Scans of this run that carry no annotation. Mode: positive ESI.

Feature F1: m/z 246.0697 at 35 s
88.019 92
117.021 141
125.004 137
125.035 107
126.012 999
127.015 107
128.006 141
144.024 286
171.099 118
198.030 263
198.977 103
213.035 118
214.938 99
222.979 88
227.059 378
228.065 160
229.149 99
246.071 107

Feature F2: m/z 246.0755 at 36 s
88.041 82
98.995 30
116.964 40
125.005 71
126.012 999
127.011 106
137.068 32
144.024 99
145.030 44
170.035 49
174.949 38
198.033 38
202.036 56
211.127 41
219.997 36
227.058 134
230.926 43
246.077 71

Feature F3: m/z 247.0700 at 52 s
118.085 86
125.005 71
126.012 999
127.015 565
128.010 357
144.021 137
171.030 68
182.946 95
184.040 172
199.041 110
200.029 83
201.038 89
220.009 74
220.049 107
222.010 71
227.060 116
245.077 158
247.069 184

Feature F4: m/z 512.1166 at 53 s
83.034 103
147.989 100
155.075 103
196.056 80
208.040 106
252.920 66
267.053 999
268.059 285
269.048 365
306.109 73
308.110 70
308.704 96
365.227 73
400.134 100
412.814 73
455.073 86
457.265 123
492.143 83

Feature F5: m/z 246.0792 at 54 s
88.038 92
99.002 40
120.855 15
125.004 66
126.011 999
127.011 81
128.007 55
140.997 28
144.024 84
156.022 47
170.914 17
184.018 21
198.033 124
202.022 25
215.994 21
227.061 148
229.049 20
246.076 69

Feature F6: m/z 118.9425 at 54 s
74.951 565
118.941 999

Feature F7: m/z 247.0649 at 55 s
116.028 92
125.003 86
126.011 999
127.015 584
128.003 286
129.014 80
145.026 151
145.977 74
153.973 71
155.998 71
158.020 114
198.030 203
199.038 86
227.062 74
228.059 227
229.067 141
245.068 360
247.068 270

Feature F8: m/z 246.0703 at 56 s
88.038 63
99.001 18
112.854 14
125.003 29
126.011 999
127.010 49
128.007 22
144.021 96
145.024 21
146.008 12
156.021 15
196.034 14
198.034 120
202.028 14
213.044 18
227.059 124
228.059 27
246.071 71

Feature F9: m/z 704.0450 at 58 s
84.076 71
84.960 88
86.093 47
314.987 109
416.828 56
473.933 79
478.306 76
518.011 53
556.806 56
622.026 59
644.007 999
645.004 235
645.932 62
664.075 56
664.836 47
667.808 62

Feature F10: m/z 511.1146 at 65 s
111.027 20
147.992 58
149.016 29
150.937 20
237.032 20
249.919 16
265.032 20
267.053 999
268.051 106
269.048 113
269.806 22
292.834 25
299.146 20
375.020 20
375.868 25
443.182 20
466.911 20
509.180 25

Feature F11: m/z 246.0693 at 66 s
88.039 35
99.001 15
125.004 33
126.011 999
127.014 53
128.007 44
140.999 14
144.022 140
152.027 13
170.032 13
198.033 100
199.035 27
202.027 16
214.942 11
227.058 146
228.061 29
246.073 101

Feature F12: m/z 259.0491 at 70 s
125.003 113
126.012 999
127.015 156
128.024 68
144.018 113
156.026 62
161.964 62
190.065 71
202.027 54
212.199 85
216.931 59
217.853 71
223.021 54
224.047 74
239.989 57
240.236 76
259.049 659

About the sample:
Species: Homo sapiens
Mass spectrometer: maXis
Study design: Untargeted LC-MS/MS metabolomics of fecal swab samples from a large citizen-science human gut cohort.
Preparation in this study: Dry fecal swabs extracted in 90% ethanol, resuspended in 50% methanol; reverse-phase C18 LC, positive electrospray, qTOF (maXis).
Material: feces
Clinical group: unhealthy (not otherwise specified)
Extract: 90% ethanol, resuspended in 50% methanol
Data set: AmericanGut3K dataset
Tags: Fecal
